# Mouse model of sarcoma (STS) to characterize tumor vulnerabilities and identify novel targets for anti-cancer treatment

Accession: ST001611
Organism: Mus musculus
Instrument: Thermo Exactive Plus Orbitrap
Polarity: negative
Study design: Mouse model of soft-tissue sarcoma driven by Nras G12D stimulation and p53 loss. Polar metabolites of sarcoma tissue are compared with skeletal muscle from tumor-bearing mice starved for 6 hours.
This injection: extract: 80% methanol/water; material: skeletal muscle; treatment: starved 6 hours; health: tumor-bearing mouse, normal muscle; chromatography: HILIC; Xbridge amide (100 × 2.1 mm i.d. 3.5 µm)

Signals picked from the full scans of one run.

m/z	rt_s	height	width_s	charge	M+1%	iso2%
242.115	518	3.2e4	9	-	-	-
260.136	518	1.6e4	7	-	-	-
135.031	518	1.5e4	21	-	-	-
336.888	518	1.1e4	18	-	-	-
164.072	518	9.2e3	24	-	-	-
121.014	518	7.5e3	19	-	-	-
187.098	518	6.1e3	21	-	-	-
398.131	519	1.9e5	7	1	15	-
160.977	519	1.5e4	23	-	-	-
152.044	519	1.3e4	21	-	-	-
288.132	519	1.0e4	13	-	-	-
482.263	519	9.2e3	6	-	-	-
159.103	519	7.0e3	20	-	-	-
260.976	519	6.4e3	17	-	-	-
503.162	520	4.8e4	7	-	-	-
763.197	520	4.6e4	7	-	-	-
232.131	520	2.5e4	7	-	-	-
587.184	520	2.5e4	7	-	-	-
545.172	520	2.3e4	6	-	-	-
299.007	520	2.1e4	21	-	-	-
283.029	520	1.9e4	21	-	-	-
605.195	520	1.9e4	9	-	-	-
747.221	520	1.9e4	6	-	-	-
687.202	520	1.8e4	6	-	-	-
317.147	520	1.5e4	13	-	-	-
171.066	520	1.2e4	24	-	-	-
281.005	520	9.9e3	17	-	-	-
248.987	520	7.7e3	19	-	-	-
221.067	520	7.6e3	6	-	-	-
122.025	520	7.2e3	23	-	-	-
260.953	520	6.8e3	13	-	-	-
158.912	520	6.6e3	23	-	-	-
269.213	520	6.0e3	15	-	-	-
198.966	520	5.7e3	14	-	-	-
725.240	522	5.8e4	6	1	33	-
238.912	522	5.0e4	19	-	-	-
369.022	522	3.3e4	23	-	-	-
448.005	522	2.6e4	24	-	-	-
167.983	522	2.3e4	24	-	-	-
256.996	522	2.1e4	21	-	-	-
194.982	522	1.8e4	23	-	-	-
193.100	522	1.3e4	25	-	-	-
123.902	522	1.1e4	23	-	-	-
433.196	522	1.0e4	7	-	-	-
162.011	522	8.4e3	23	-	-	-
239.912	522	7.6e3	10	-	-	-
130.993	522	7.4e3	23	-	-	-
189.077	522	6.4e3	13	-	-	-
191.108	522	6.0e3	20	-	-	-
176.984	523	9.5e4	25	-	-	-
194.938	523	3.5e4	24	-	-	-
187.010	523	2.9e4	26	-	-	-
200.955	523	2.8e4	21	-	-	-
273.157	523	2.6e4	7	-	-	-
198.918	523	2.2e4	23	-	-	-
360.971	523	2.1e4	23	-	-	-
196.929	523	1.6e4	21	-	-	-
226.996	523	1.5e4	23	-	-	-
327.182	523	1.3e4	25	-	-	-
223.020	523	1.2e4	24	-	-	-
274.021	523	1.2e4	20	-	-	-
240.908	523	1.1e4	19	-	-	-
148.973	523	9.1e3	21	-	-	-
256.922	523	9.1e3	13	-	-	-
198.101	523	8.8e3	23	-	-	-
201.018	523	6.4e3	12	-	-	-
301.052	523	5.8e3	17	-	-	-
159.015	525	2.7e5	26	1	4	6
166.984	525	1.8e5	29	1	3	7
203.023	525	1.8e5	59	1	8	-
202.026	525	1.3e5	61	-	-	-
132.982	525	1.2e5	25	-	-	-
218.007	525	1.1e5	34	-	-	-
236.993	525	6.7e4	26	-	-	-
178.945	525	4.7e4	21	-	-	-
176.044	525	4.7e4	23	-	-	-
447.212	525	4.5e4	9	1	18	-
117.004	525	4.3e4	24	-	-	-
202.988	525	3.4e4	29	-	-	-
116.929	525	2.8e4	24	-	-	-
156.943	525	2.1e4	19	-	-	-
224.916	525	2.1e4	15	-	-	-
180.941	525	1.7e4	13	-	-	-
194.906	525	1.6e4	12	-	-	-
150.042	525	1.5e4	25	-	-	-
125.011	525	1.3e4	24	-	-	-
272.089	525	1.2e4	12	-	-	-
241.218	525	1.2e4	21	-	-	-
163.008	525	9.9e3	21	-	-	-
192.920	525	9.7e3	16	-	-	-
180.958	525	8.6e3	20	-	-	-
338.894	525	8.2e3	10	-	-	-
234.931	525	7.7e3	16	-	-	-
240.948	525	7.6e3	10	-	-	-
151.040	525	6.9e3	20	-	-	-
260.963	525	6.9e3	15	-	-	-
276.942	525	6.7e3	19	-	-	-
187.062	525	6.5e3	21	-	-	-
317.923	525	6.3e3	6	-	-	-
179.961	525	6.1e3	9	-	-	-
172.958	526	6.8e4	25	-	-	-
134.973	526	3.0e4	24	-	-	-
181.010	526	2.8e4	23	-	-	-
240.964	526	1.8e4	21	-	-	-
198.954	526	1.8e4	17	-	-	-
260.893	526	1.5e4	14	-	-	-
196.994	526	1.2e4	20	-	-	-
204.971	526	1.2e4	15	-	-	-
182.989	526	1.0e4	19	-	-	-
152.971	526	8.6e3	16	-	-	-
162.960	526	8.5e3	12	-	-	-
206.950	526	7.6e3	12	-	-	-
264.909	526	7.6e3	9	-	-	-
178.980	526	7.3e3	21	-	-	-
358.870	526	7.1e3	12	-	-	-
184.995	526	7.0e3	17	-	-	-
185.082	526	6.2e3	12	-	-	-
258.892	526	5.7e3	9	-	-	-
111.020	528	4.3e4	29	-	-	-
188.940	528	2.0e4	16	-	-	-
174.954	528	1.2e4	12	-	-	-
168.949	528	1.2e4	17	-	-	-
228.932	528	1.1e4	13	-	-	-
241.018	528	1.0e4	21	-	-	-
276.867	528	7.4e3	12	-	-	-
154.948	529	3.5e4	24	-	-	-
135.031	529	1.1e4	9	-	-	-
192.103	529	8.8e3	20	-	-	-
173.958	529	8.4e3	17	-	-	-
827.272	531	7.7e4	6	-	-	-
204.913	531	4.4e4	6	-	-	-
130.062	531	3.6e4	27	-	-	-
160.016	531	3.1e4	26	-	-	-
232.976	531	2.7e4	25	-	-	-
126.905	531	2.3e4	16	-	-	-
214.940	531	1.5e4	21	-	-	-
220.887	532	1.8e5	5	-	-	-
150.947	532	9.8e4	5	-	-	-
256.938	532	5.8e4	5	-	-	-
134.926	532	5.7e4	5	-	-	-
138.942	532	2.6e4	4	-	-	-
214.928	532	2.2e4	4	-	-	-
135.051	532	1.6e4	7	-	-	-
258.171	532	1.5e4	24	-	-	-
154.069	532	1.4e4	19	-	-	-
196.926	533	2.0e5	6	-	-	-
232.903	533	2.0e5	7	-	-	-
160.949	533	1.8e5	5	-	-	-
116.960	533	1.5e5	5	-	-	-
230.914	533	1.5e5	5	-	-	-
236.919	533	1.3e5	4	-	-	-
192.018	533	1.2e5	5	-	-	-
296.883	533	1.1e5	4	-	-	-
384.996	533	8.1e4	6	-	-	-
196.983	533	7.0e4	5	-	-	-
314.906	533	6.7e4	6	-	-	-
463.979	533	5.3e4	7	-	-	-
272.970	533	5.2e4	6	-	-	-
127.001	533	4.8e4	25	-	-	-
310.880	533	4.1e4	4	-	-	-
264.961	533	3.6e4	7	-	-	-
246.063	533	2.7e4	5	-	-	-
323.077	533	2.0e4	4	-	-	-
150.002	533	1.1e4	27	-	-	-
376.907	535	2.3e5	5	-	-	-
432.816	535	2.0e5	5	-	-	-
352.868	535	1.9e5	5	-	-	-
450.845	535	1.9e5	5	-	-	-
337.092	535	1.8e5	7	-	-	-
295.907	535	1.8e5	6	-	-	-
474.884	535	1.5e5	6	-	-	-
378.865	535	1.3e5	5	-	-	-
530.792	535	1.2e5	4	-	-	-
280.888	535	1.1e5	5	-	-	-
394.860	535	1.1e5	5	-	-	-
492.837	535	1.0e5	5	-	-	-
289.995	535	8.9e4	7	-	-	-
290.935	535	6.5e4	5	-	-	-
357.000	535	5.6e4	7	-	-	-
298.900	535	5.2e4	5	-	-	-
196.945	535	4.3e4	11	-	-	-
216.994	535	4.2e4	5	-	-	-
548.821	536	2.2e5	5	-	-	-
726.750	536	1.7e5	5	-	-	-
564.852	536	1.6e5	20	-	-	-
296.919	536	1.5e5	21	-	-	-
156.968	536	1.4e5	6	-	-	-
476.841	536	1.1e5	6	-	-	-
590.813	536	1.0e5	7	-	-	-
137.996	536	8.5e4	6	-	-	-
728.748	536	7.9e4	6	-	-	-
466.813	536	7.8e4	5	-	-	-
466.874	536	7.5e4	7	-	-	-
564.791	536	6.4e4	7	-	-	-
213.961	536	3.7e4	7	-	-	-
239.998	536	2.9e4	8	-	-	-
526.833	537	3.0e5	19	-	-	-
354.925	537	2.6e5	21	-	-	-
842.760	537	2.3e5	16	-	-	-
670.839	537	1.8e5	19	-	-	-
672.797	537	1.6e5	17	-	-	-
492.873	537	1.6e5	19	-	-	-
430.855	537	1.6e5	20	-	-	-
574.820	537	1.5e5	7	-	-	-
584.867	537	1.4e5	17	-	-	-
156.926	537	1.4e5	12	-	-	-
157.013	537	1.3e5	13	-	-	-
768.819	537	1.1e5	16	-	-	-
722.790	537	1.0e5	16	-	-	-
626.812	537	9.1e4	17	-	-	-
825.729	537	7.9e4	7	-	-	-
396.894	537	7.8e4	6	-	-	-
674.798	537	7.7e4	17	-	-	-
942.735	537	7.7e4	13	-	-	-
672.839	537	7.7e4	17	-	-	-
858.725	537	7.5e4	6	-	-	-
657.792	537	7.5e4	17	-	-	-
494.871	537	7.3e4	5	-	-	-
966.732	537	7.2e4	14	-	-	-
770.818	537	7.1e4	15	-	-	-
707.781	537	6.9e4	3	-	-	-
566.850	537	6.5e4	19	-	-	-
691.815	537	6.2e4	8	-	-	-
645.806	537	5.9e4	5	-	-	-
863.763	537	5.3e4	5	-	-	-
868.795	537	5.0e4	10	-	-	-
903.736	538	3.0e5	12	-	-	-
689.818	538	2.6e5	16	-	-	-
552.876	538	2.6e5	17	1	18	22
854.748	538	2.5e5	13	1	87	46
737.800	538	2.4e5	13	-	-	-
411.913	538	2.3e5	17	-	-	-
953.724	538	2.1e5	12	1	55	-
730.841	538	1.8e5	12	1	13	-
728.882	538	1.8e5	14	-	-	-
952.726	538	1.8e5	12	-	-	-
940.740	538	1.5e5	16	-	-	-
706.841	538	1.1e5	12	-	-	-
828.819	538	1.0e5	12	-	-	-
855.250	538	9.9e4	13	1	70	-
764.788	538	9.8e4	14	-	-	-
968.729	538	8.8e4	12	-	-	-
870.752	538	8.6e4	12	-	-	-
953.227	538	8.5e4	10	1	86	-
900.798	538	8.5e4	9	-	-	-
905.236	538	8.2e4	12	-	-	-
952.230	538	7.2e4	7	-	-	-
778.784	538	7.1e4	6	1	65	-
724.788	538	6.8e4	6	-	-	-
156.964	538	5.4e4	7	-	-	-
950.745	538	5.2e4	7	-	-	-
109.197	538	2.3e4	8	-	-	-
352.968	539	2.2e5	13	-	-	-
833.780	539	2.2e5	10	-	-	-
536.881	539	1.8e5	14	-	-	-
834.282	539	1.0e5	8	-	-	-
156.949	539	8.6e4	12	-	-	-
535.886	539	8.0e4	10	-	-	-
932.259	539	8.0e4	6	1	93	90
749.859	539	7.9e4	10	-	-	-
884.271	539	7.6e4	10	-	-	-
157.034	539	5.9e4	8	-	-	-
946.809	539	5.9e4	7	-	-	-
242.950	539	5.8e4	14	-	-	-
892.823	539	5.7e4	7	-	-	-
906.732	539	5.1e4	8	-	-	-
745.783	539	4.3e4	16	-	-	-
862.764	539	4.1e4	9	-	-	-
156.980	540	2.2e5	15	-	-	-
157.054	540	1.4e5	19	-	-	-
912.790	540	1.2e5	9	2	73	-
785.294	540	9.8e4	13	-	-	-
806.259	540	7.7e4	14	1	33	-
911.792	540	7.4e4	7	2	76	-
828.859	540	6.6e4	9	-	-	-
743.784	540	6.5e4	17	-	-	-
750.855	540	6.2e4	8	-	-	-
990.800	540	5.9e4	6	1	93	-
814.812	540	5.6e4	10	-	-	-
608.912	540	5.3e4	17	-	-	-
903.240	540	4.9e4	13	-	-	-
464.938	540	4.4e4	6	-	-	-
452.887	540	3.8e4	12	-	-	-
455.904	540	2.1e4	16	-	-	-
983.749	542	2.8e5	12	-	-	-
834.779	542	2.8e5	10	1	72	37
787.795	542	2.7e5	13	-	-	-
240.952	542	2.5e5	20	-	-	-
436.946	542	2.1e5	14	-	-	-
938.735	542	2.0e5	16	1	25	-
944.812	542	1.9e5	9	-	-	-
340.928	542	1.9e5	15	-	-	-
932.757	542	1.9e5	8	1	86	-
961.780	542	1.3e5	9	2	61	-
835.281	542	1.2e5	10	1	77	-
866.796	542	1.1e5	14	-	-	-
732.840	542	1.1e5	14	-	-	-
390.900	542	1.1e5	20	-	-	-
982.249	542	1.0e5	9	1	73	-
714.798	542	1.0e5	14	-	-	-
820.767	542	9.9e4	13	-	-	-
863.803	542	9.7e4	8	1	72	-
826.860	542	9.1e4	13	-	-	-
830.817	542	8.1e4	8	-	-	-
960.781	542	8.1e4	7	2	79	-
730.880	542	7.6e4	14	-	-	-
702.846	542	6.9e4	10	-	-	-
883.273	542	6.4e4	9	-	-	-
860.725	542	6.2e4	12	-	-	-
902.795	542	6.2e4	8	-	-	-
814.277	542	6.1e4	6	1	41	-
928.795	542	5.4e4	8	-	-	-
780.824	542	5.3e4	14	-	-	-
981.249	542	5.1e4	8	-	-	-
729.885	542	5.1e4	8	-	-	-
692.812	542	4.9e4	8	-	-	-
827.770	542	4.7e4	7	-	-	-
872.743	542	4.7e4	10	-	-	-
706.891	542	4.4e4	12	-	-	-
832.742	542	4.3e4	10	-	-	-
137.227	542	4.1e4	8	-	-	-
735.803	543	3.0e5	13	-	-	-
984.746	543	2.9e5	12	1	30	20
885.772	543	2.8e5	12	-	-	-
592.831	543	2.1e5	17	1	17	-
704.842	543	2.0e5	14	1	19	-
624.813	543	1.8e5	16	-	-	-
951.730	543	1.4e5	10	-	-	-
802.819	543	1.4e5	10	-	-	-
902.738	543	1.4e5	10	-	-	-
737.304	543	1.4e5	13	1	53	-
396.980	543	1.3e5	22	-	-	-
931.759	543	1.2e5	10	-	-	-
736.304	543	1.1e5	9	-	-	-
435.952	543	1.0e5	14	-	-	-
904.238	543	9.9e4	7	2	159	-
964.774	543	9.3e4	10	-	-	-
738.795	543	9.2e4	12	-	-	-
258.964	543	8.7e4	15	-	-	-
112.732	543	8.1e4	12	-	-	-
688.315	543	8.1e4	13	-	-	-
339.933	543	8.0e4	15	-	-	-
804.818	543	7.8e4	12	-	-	-
913.790	543	7.8e4	8	-	-	-
844.758	543	6.9e4	17	-	-	-
682.847	543	6.7e4	8	-	-	-
926.796	543	6.7e4	10	-	-	-
862.803	543	6.2e4	6	-	-	-
652.853	543	5.5e4	17	-	-	-
955.223	543	5.0e4	8	-	-	-
878.802	543	4.8e4	6	-	-	-
108.975	543	4.8e4	10	-	-	-
934.097	543	1.9e4	7	-	-	-
886.768	544	3.0e5	13	1	30	15
650.854	544	2.6e5	17	-	-	-
744.781	544	2.4e5	17	-	-	-
412.907	544	2.3e5	19	-	-	-
605.870	544	2.1e5	16	-	-	-
805.758	544	1.7e5	15	1	71	46
853.750	544	1.5e5	13	-	-	-
412.958	544	1.4e5	21	-	-	-
494.957	544	1.4e5	17	1	24	35
352.964	544	1.3e5	10	-	-	-
786.293	544	1.2e5	12	-	-	-
804.760	544	1.2e5	14	-	-	-
528.832	544	1.1e5	20	-	-	-
715.797	544	9.3e4	10	-	-	-
666.807	544	9.0e4	13	1	69	-
314.931	544	8.4e4	20	-	-	-
665.808	544	8.3e4	9	-	-	-
854.252	544	6.0e4	8	-	-	-
548.934	544	5.6e4	8	-	-	-
398.893	544	5.3e4	10	-	-	-
610.861	544	5.2e4	7	-	-	-
586.865	544	4.9e4	13	-	-	-
647.805	544	4.7e4	11	-	-	-
512.881	544	4.6e4	10	-	-	-
527.837	544	4.3e4	15	-	-	-
912.749	544	4.3e4	7	-	-	-
429.860	544	4.1e4	20	-	-	-
776.805	544	3.9e4	7	-	-	-
756.771	545	1.4e5	14	-	-	-
156.978	545	1.1e5	19	-	-	-
905.732	545	9.2e4	14	-	-	-
157.005	545	9.0e4	19	-	-	-
772.776	545	8.8e4	15	-	-	-
813.775	545	7.2e4	7	-	-	-
408.940	545	3.7e4	9	-	-	-
486.889	546	1.4e5	21	-	-	-
551.881	546	1.1e5	17	-	-	-
755.772	546	1.0e5	10	-	-	-
972.693	546	6.2e4	12	-	-	-
158.982	546	5.1e4	12	-	-	-
228.039	546	3.8e4	22	-	-	-
941.739	546	2.8e4	13	-	-	-
311.938	547	3.1e5	21	-	-	-
299.003	547	1.9e5	22	-	-	-
707.782	547	1.1e5	9	1	51	-
576.818	547	5.6e4	20	-	-	-
658.791	547	5.5e4	8	-	-	-
